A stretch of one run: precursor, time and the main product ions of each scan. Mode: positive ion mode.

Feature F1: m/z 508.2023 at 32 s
m/z;RA [%]
167.090;12.0
166.086;100.0
149.060;6.9
121.083;7.2
120.080;77.8

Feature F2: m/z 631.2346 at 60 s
m/z;RA [%]
206.100;4.0
205.096;32.4
189.074;11.1
188.071;100.0
159.093;4.3
146.059;8.8

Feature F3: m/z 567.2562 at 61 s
m/z;RA [%]
206.101;5.7
205.097;32.0
189.076;13.5
188.070;100.0
159.089;5.9
146.059;4.5

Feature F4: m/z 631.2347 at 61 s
m/z;RA [%]
206.100;4.9
205.097;34.2
189.073;13.4
188.071;100.0
146.061;5.0

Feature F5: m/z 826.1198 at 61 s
m/z;RA [%]
623.031;17.7
622.029;100.0
205.097;14.9
188.070;24.7

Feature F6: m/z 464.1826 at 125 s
m/z;RA [%]
449.175;73.4
339.111;61.8
321.095;25.7
287.123;29.7
266.150;26.0
265.141;100.0
247.131;63.1
229.122;24.1
203.109;28.9
201.127;19.6
199.116;36.3
187.111;33.5
175.074;33.5
135.080;19.6

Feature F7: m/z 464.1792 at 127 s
m/z;RA [%]
449.180;63.0
339.111;43.5
266.148;28.6
265.143;100.0
248.142;22.3
247.132;72.8
217.124;34.0
211.114;21.1
203.106;30.6
201.127;42.3
187.111;23.7
175.078;28.0
161.095;26.2
159.077;21.1

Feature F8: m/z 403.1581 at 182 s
m/z;RA [%]
403.158;5.1
178.059;15.5
177.054;100.0
149.061;7.0
146.032;8.5
145.028;57.9
117.033;7.3

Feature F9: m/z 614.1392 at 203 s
m/z;RA [%]
599.137;100.0
581.125;30.1
531.082;34.1
527.116;25.0
509.107;28.9
497.106;33.3
479.094;22.0
471.058;24.3
459.058;29.2
457.114;28.3
441.049;21.5
439.101;24.4
429.050;27.5
325.070;22.8

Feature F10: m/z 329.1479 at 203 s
m/z;RA [%]
170.127;9.1
169.122;100.0
151.113;10.4
146.054;4.3
139.109;4.9
123.118;13.6
121.098;4.9
109.104;10.2

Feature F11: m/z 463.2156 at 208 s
m/z;RA [%]
463.215;42.6
331.174;5.2
170.126;15.7
169.122;100.0
151.113;4.2

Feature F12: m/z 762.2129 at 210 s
m/z;RA [%]
603.165;7.4
491.089;9.0
457.110;8.7
435.127;8.4
401.125;4.6
383.114;6.6
331.100;9.3
315.087;10.1
289.071;5.3
274.080;17.0
273.075;100.0
271.064;4.7
147.065;6.5
129.054;9.1

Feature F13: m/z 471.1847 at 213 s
m/z;RA [%]
471.184;40.9
387.151;4.0
386.150;24.3
385.147;100.0
367.135;7.1
299.080;4.7

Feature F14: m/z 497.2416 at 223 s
m/z;RA [%]
495.184;100.0
495.124;11.3
452.195;18.0
451.193;52.6
410.183;4.7
409.183;21.7
289.052;13.6
272.045;4.5
271.043;26.6
247.129;6.1
245.061;5.2
227.054;4.1
146.058;5.7

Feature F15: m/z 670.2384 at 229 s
m/z;RA [%]
629.258;33.6
623.033;25.1
622.027;88.7
587.182;23.5
543.188;18.0
511.196;17.6
493.187;28.9
471.203;28.1
449.194;29.3
426.196;13.8
425.197;47.6
375.183;24.6
203.052;100.0
161.060;35.6

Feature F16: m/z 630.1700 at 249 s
m/z;RA [%]
521.100;5.4
483.110;9.3
476.116;23.0
419.068;5.0
395.068;7.8
377.054;12.1
331.098;22.2
325.072;12.0
304.090;19.3
303.086;100.0
177.054;5.3
153.019;14.8
129.055;6.9

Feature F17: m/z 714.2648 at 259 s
m/z;RA [%]
555.223;31.3
537.210;87.7
533.235;35.9
515.227;65.1
493.223;56.5
487.233;27.4
455.204;41.9
437.195;27.1
411.217;44.3
409.199;51.3
369.205;27.2
367.187;27.7
203.053;100.0
161.060;81.7

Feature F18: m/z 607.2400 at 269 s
m/z;RA [%]
304.092;12.6
303.087;100.0
219.027;5.2
208.066;6.7
207.066;59.3
195.030;9.4
177.056;10.8
175.040;14.8
171.029;9.8
153.019;31.4
127.037;5.5

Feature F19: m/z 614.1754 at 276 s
m/z;RA [%]
505.103;10.7
483.113;33.6
460.121;30.8
403.071;13.1
393.084;11.9
379.071;28.1
361.060;17.2
343.052;11.3
331.098;58.4
317.080;12.2
309.075;10.8
288.094;23.7
287.092;100.0
153.018;25.3

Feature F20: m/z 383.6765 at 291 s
m/z;RA [%]
383.676;100.0
375.170;14.6
374.671;37.6
370.180;4.6
369.678;7.8
369.172;8.1
368.671;16.5
361.174;4.8
360.675;7.5
326.163;4.8
313.137;6.7
304.130;7.5
136.075;4.2
107.050;9.6

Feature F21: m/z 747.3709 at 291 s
m/z;RA [%]
747.371;15.2
732.373;5.1
384.679;13.7
384.178;41.7
383.676;100.0

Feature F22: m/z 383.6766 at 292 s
m/z;RA [%]
383.676;100.0
375.173;9.2
374.672;50.5
369.679;11.5
369.174;6.7
368.673;16.4
361.174;8.1
360.676;10.3
326.668;4.8
313.140;9.7
304.130;6.6
231.076;6.5
136.075;4.3
107.049;8.1

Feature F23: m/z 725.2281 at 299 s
m/z;RA [%]
420.134;25.0
419.134;100.0
404.102;5.4
389.086;7.2
177.057;20.9
127.038;6.5

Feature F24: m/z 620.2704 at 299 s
m/z;RA [%]
559.023;4.2
558.016;32.2
541.010;10.9
540.006;100.0
478.987;4.3
477.990;41.0
475.993;21.8
457.982;4.3
455.988;16.0
415.971;12.6
413.977;11.8
393.972;18.8
351.960;7.7
331.953;8.0

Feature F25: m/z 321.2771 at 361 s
m/z;RA [%]
321.276;24.2
210.155;17.3
209.150;100.0
139.070;6.8
127.070;5.1

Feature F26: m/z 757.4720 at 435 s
m/z;RA [%]
757.472;100.0
133.087;1.0

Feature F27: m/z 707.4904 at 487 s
m/z;RA [%]
707.494;100.0
247.206;3.6
205.109;3.5

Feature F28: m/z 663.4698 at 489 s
m/z;RA [%]
663.463;100.0
622.027;10.4
247.207;4.9

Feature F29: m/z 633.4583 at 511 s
m/z;RA [%]
633.456;100.0
633.355;4.2

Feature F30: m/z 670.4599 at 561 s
m/z;RA [%]
670.457;100.0
668.406;8.2
667.400;13.7
622.026;4.2

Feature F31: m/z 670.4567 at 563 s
m/z;RA [%]
670.456;100.0
668.394;7.8
667.409;11.0

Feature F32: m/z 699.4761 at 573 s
m/z;RA [%]
699.479;100.0
598.482;3.4
311.298;3.4

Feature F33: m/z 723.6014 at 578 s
m/z;RA [%]
723.605;100.0
579.513;1.5

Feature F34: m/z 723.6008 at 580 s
m/z;RA [%]
723.602;100.0
595.478;3.2

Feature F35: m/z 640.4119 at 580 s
m/z;RA [%]
640.405;100.0
617.900;5.2
617.404;11.1

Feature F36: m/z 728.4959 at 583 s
m/z;RA [%]
728.499;100.0
184.072;14.1
117.091;3.6

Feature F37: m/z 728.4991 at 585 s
m/z;RA [%]
728.499;100.0
575.499;3.4
563.380;2.5
447.291;2.1
184.072;6.0

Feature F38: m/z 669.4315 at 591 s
m/z;RA [%]
669.429;100.0
667.408;15.5
646.931;7.0
646.437;4.5
622.031;4.4

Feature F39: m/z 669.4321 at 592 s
m/z;RA [%]
669.428;100.0
667.411;19.7
647.430;4.2
646.430;10.7

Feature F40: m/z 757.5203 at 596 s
m/z;RA [%]
757.521;61.0
755.449;4.5
185.075;4.9
184.074;100.0

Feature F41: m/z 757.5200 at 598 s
m/z;RA [%]
757.520;85.4
755.454;4.1
185.078;7.4
184.074;100.0

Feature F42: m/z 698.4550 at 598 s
m/z;RA [%]
698.452;100.0
675.951;4.4
675.450;9.8
600.523;4.1
599.507;6.4
575.514;4.2
263.238;4.5

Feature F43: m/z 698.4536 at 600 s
m/z;RA [%]
698.452;100.0
676.446;2.4
675.957;5.6
675.454;4.6
601.513;4.4
599.500;4.7
598.481;3.4
597.494;3.8

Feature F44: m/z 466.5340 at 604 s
m/z;RA [%]
466.536;100.0
464.516;11.4

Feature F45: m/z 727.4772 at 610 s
m/z;RA [%]
727.474;100.0
704.970;6.3
704.469;6.8
589.517;3.9
575.507;3.3
184.073;2.7

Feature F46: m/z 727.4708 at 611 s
m/z;RA [%]
727.473;100.0
705.477;3.5
704.979;5.9
704.466;6.0
589.521;3.5
365.104;4.7
284.816;2.5
184.077;2.8

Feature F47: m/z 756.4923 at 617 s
m/z;RA [%]
756.493;100.0
734.493;3.6
733.504;4.0
712.387;10.4
601.524;2.8
185.077;5.5
184.074;63.6
87.045;3.6

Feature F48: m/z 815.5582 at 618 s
m/z;RA [%]
815.562;100.0
687.639;3.2
603.535;2.7
190.902;3.0
175.135;6.7

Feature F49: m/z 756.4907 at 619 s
m/z;RA [%]
756.493;100.0
734.491;2.2
733.991;5.7
733.491;6.5
712.382;6.1
417.250;2.0
337.270;2.1
185.081;2.2
184.073;47.8
125.002;3.0
87.045;2.9

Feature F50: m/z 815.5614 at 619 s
m/z;RA [%]
815.562;100.0
813.042;1.4
679.462;1.6
621.424;2.2
447.300;1.5
184.073;3.7

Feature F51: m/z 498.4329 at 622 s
m/z;RA [%]
498.433;100.0
495.575;7.9
232.134;18.2

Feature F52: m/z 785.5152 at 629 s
m/z;RA [%]
785.517;48.9
783.573;4.7
782.570;7.9
185.075;6.0
184.074;100.0

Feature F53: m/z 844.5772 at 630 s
m/z;RA [%]
844.582;100.0
618.520;3.5
617.513;8.6
447.295;3.0
365.108;2.6
283.023;2.4

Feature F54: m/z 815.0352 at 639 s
m/z;RA [%]
815.038;100.0
792.030;2.5
791.532;2.4
765.502;2.8
687.630;1.9
649.414;2.9
533.331;1.7
417.255;1.9

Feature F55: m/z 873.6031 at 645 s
m/z;RA [%]
873.603;100.0
853.587;1.7
844.062;1.4
621.417;2.4
505.336;1.7
447.298;1.4
365.103;2.0
273.185;1.4
186.125;2.5
157.102;1.7

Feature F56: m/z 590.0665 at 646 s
m/z;RA [%]
590.066;100.0
588.542;5.7
587.552;5.5
559.023;4.8
365.110;6.9
328.321;5.5
310.311;6.8
308.293;8.5

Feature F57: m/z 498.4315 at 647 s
m/z;RA [%]
498.432;100.0
496.538;9.0
495.535;32.7
495.404;1.9
494.525;1.8
234.139;1.9
233.136;3.5
232.134;13.5

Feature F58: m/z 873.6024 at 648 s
m/z;RA [%]
873.604;100.0
871.644;1.2
679.462;1.5
621.417;1.3
563.373;1.8
505.340;3.0
447.298;1.9
389.253;1.3
365.102;1.3
233.178;1.1
215.145;1.8
175.131;1.8
117.092;2.4

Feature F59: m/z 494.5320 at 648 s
m/z;RA [%]
494.530;100.0
426.804;1.1
381.795;1.1
363.791;0.9
336.806;2.6
334.802;0.9
318.794;1.5
309.815;1.4
308.807;1.3
270.282;2.7
256.265;3.7
243.245;1.0
242.248;2.7
232.132;3.8

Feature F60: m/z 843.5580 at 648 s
m/z;RA [%]
843.556;100.0
841.576;1.8
821.578;1.6
820.563;1.7
618.513;3.2
617.518;5.8
591.370;2.5
475.280;1.9
417.251;1.9
359.205;1.9
261.176;1.6
87.043;2.2

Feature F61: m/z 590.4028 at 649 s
m/z;RA [%]
590.399;100.0
588.557;8.6
587.546;15.1
365.109;5.0
328.324;11.2
310.314;21.4
308.297;14.6

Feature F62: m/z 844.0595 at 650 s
m/z;RA [%]
844.058;100.0
707.449;2.7
618.518;2.9
617.512;6.6
591.370;3.8
533.331;2.3
353.265;2.4
87.044;3.5

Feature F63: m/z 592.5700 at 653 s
m/z;RA [%]
590.733;6.6
590.402;15.5
590.069;9.7
589.378;6.7
329.322;10.4
328.323;43.5
327.342;4.1
327.311;6.3
326.307;24.1
311.313;22.6
310.311;100.0
309.297;19.6
308.295;58.8

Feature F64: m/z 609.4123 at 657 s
m/z;RA [%]
609.411;100.0
563.556;4.5
365.105;4.7
299.307;9.1
121.865;4.5

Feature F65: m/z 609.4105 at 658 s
m/z;RA [%]
609.413;100.0
607.525;3.0
389.251;4.7
327.340;3.5
297.295;4.3
282.279;3.4
280.264;3.4

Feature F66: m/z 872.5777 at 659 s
m/z;RA [%]
872.577;100.0
870.104;1.3
823.536;2.0
785.524;1.4
650.414;1.3
649.413;1.9
591.376;2.5
533.332;1.9
475.288;3.5
417.251;1.7
365.108;1.3
203.126;1.8
200.119;2.7
157.122;1.3

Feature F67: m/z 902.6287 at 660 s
m/z;RA [%]
902.625;100.0
737.499;1.5
622.427;1.6
621.416;1.9
447.287;2.3
389.249;1.8
365.118;1.4
331.211;1.6
302.209;1.4
117.092;1.6
99.080;1.8

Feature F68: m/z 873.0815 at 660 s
m/z;RA [%]
873.077;100.0
765.482;2.0
707.460;2.0
591.362;2.8
533.327;2.0
475.290;3.0
417.243;1.6
365.100;2.4
177.119;1.6
87.043;1.6

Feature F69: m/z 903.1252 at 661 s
m/z;RA [%]
903.127;100.0
901.596;4.7
795.533;1.5
737.499;2.5
621.414;1.7
563.380;1.5
505.331;1.9
448.294;1.3
186.125;2.9
175.129;3.1
157.100;1.8
99.080;2.4

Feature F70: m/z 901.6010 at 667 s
m/z;RA [%]
901.599;100.0
899.635;1.4
899.106;1.7
878.595;1.5
823.547;1.7
765.496;1.6
707.461;3.3
649.413;3.4
591.373;1.9
533.334;2.0
475.283;3.8
417.244;1.3
359.197;2.3
87.045;1.7

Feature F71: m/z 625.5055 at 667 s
m/z;RA [%]
623.033;25.0
622.029;100.0
540.007;11.1
477.989;4.4

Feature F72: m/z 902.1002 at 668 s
m/z;RA [%]
902.102;100.0
899.621;2.4
899.120;1.7
824.544;1.3
823.537;1.2
707.457;1.8
649.405;1.4
591.370;2.7
533.331;1.4
475.293;1.2
417.251;2.5
200.125;1.8
157.123;1.6
87.044;3.5

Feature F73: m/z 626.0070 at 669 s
m/z;RA [%]
624.033;17.0
623.032;100.0
622.029;16.9
541.010;8.0
540.012;4.2

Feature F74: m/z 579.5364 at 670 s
m/z;RA [%]
579.536;100.0
267.267;5.8
239.235;8.6
137.134;5.8
123.116;6.9
109.102;10.3
97.103;5.3

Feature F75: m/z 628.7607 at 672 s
m/z;RA [%]
628.760;100.0
625.374;3.7
625.314;4.8
625.033;3.9
621.416;3.3
505.354;3.4
447.292;3.6
438.293;4.2
203.022;3.2

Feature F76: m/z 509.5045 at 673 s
m/z;RA [%]
507.535;16.1
507.330;8.0
506.532;27.9
310.315;5.7
299.303;15.0
283.283;14.8
282.279;100.0
281.298;8.0
271.276;18.9
255.253;11.4
254.249;86.1
253.264;13.3
226.217;5.8
144.081;46.0

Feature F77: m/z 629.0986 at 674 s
m/z;RA [%]
629.094;100.0
447.287;3.3

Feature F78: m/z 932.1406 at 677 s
m/z;RA [%]
932.145;100.0
930.620;86.6

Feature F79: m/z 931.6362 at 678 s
m/z;RA [%]
931.636;100.0
929.632;2.1
928.143;2.5
881.570;1.8
853.590;1.7
765.498;2.2
707.458;2.0
649.409;1.9
591.377;3.8
533.339;1.8
475.287;3.7
417.239;2.0
117.092;2.9
99.078;1.9

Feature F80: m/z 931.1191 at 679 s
m/z;RA [%]
931.122;100.0
928.644;1.7
928.158;1.9
823.544;2.2
766.499;1.4
765.493;2.7
707.449;2.1
650.423;1.3
649.414;2.0
591.366;1.6
533.327;2.1
475.294;2.1
200.125;1.4
87.044;2.1

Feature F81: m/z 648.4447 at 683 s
m/z;RA [%]
648.442;100.0
646.545;4.0
645.545;21.0

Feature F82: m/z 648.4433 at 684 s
m/z;RA [%]
648.440;100.0
646.550;3.4
645.543;7.3
621.411;3.1
563.378;2.2
447.297;2.2
438.286;3.9

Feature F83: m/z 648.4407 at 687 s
m/z;RA [%]
648.442;100.0
645.551;1.2
632.421;1.3
621.408;1.4
525.356;1.0
496.335;1.2
467.309;1.5
447.288;1.0
409.266;1.3
389.246;1.1

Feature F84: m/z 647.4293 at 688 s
m/z;RA [%]
647.427;100.0
645.536;18.7
632.759;6.1
632.422;7.1
621.419;8.2
505.334;6.7
409.271;7.3
117.091;6.1

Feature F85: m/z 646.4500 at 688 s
m/z;RA [%]
632.086;62.7
622.422;44.9
621.411;65.4
525.360;44.9
496.348;50.3
447.289;100.0
438.286;83.8
409.266;49.7
389.254;55.1

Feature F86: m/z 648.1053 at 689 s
m/z;RA [%]
648.106;100.0
646.553;1.8
645.532;2.2
621.423;1.0
506.354;0.8
496.318;1.0
487.328;0.9
447.301;1.3
438.292;0.9
409.765;0.9
409.262;1.1
389.245;0.9
175.136;0.8

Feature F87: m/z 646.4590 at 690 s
m/z;RA [%]
632.422;56.7
632.084;47.8
525.352;46.7
447.293;100.0
409.272;53.3
203.093;60.0
175.132;66.1

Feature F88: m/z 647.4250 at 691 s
m/z;RA [%]
647.425;100.0
645.542;13.6
632.414;10.5
632.087;4.0
621.420;5.4
409.270;4.3
389.247;5.6
380.241;6.4

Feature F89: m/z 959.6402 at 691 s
m/z;RA [%]
959.644;100.0
957.153;2.9
881.582;2.6
823.539;2.6
795.541;3.4
765.491;2.1
707.453;2.2
649.418;2.2
533.332;2.9
475.281;1.9
99.081;2.1

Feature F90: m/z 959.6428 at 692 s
m/z;RA [%]
959.639;100.0
957.171;1.8
881.593;2.5
707.444;2.1
649.419;2.4
591.364;2.2
533.323;1.9
341.307;2.3
157.122;2.3
117.092;2.4

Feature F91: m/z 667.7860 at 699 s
m/z;RA [%]
667.788;100.0
651.445;3.4
648.631;3.3
413.226;3.4
341.308;4.6

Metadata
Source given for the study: food metagenome
Mass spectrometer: maXis
Preparation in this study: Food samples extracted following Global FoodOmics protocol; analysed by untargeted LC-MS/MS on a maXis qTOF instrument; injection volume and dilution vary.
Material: fruit of seedless mandarin (meat of the fruit)
Method: dilution 10x
Project: GFOP - subsets - Qemistree
Keywords: food, global foodomics
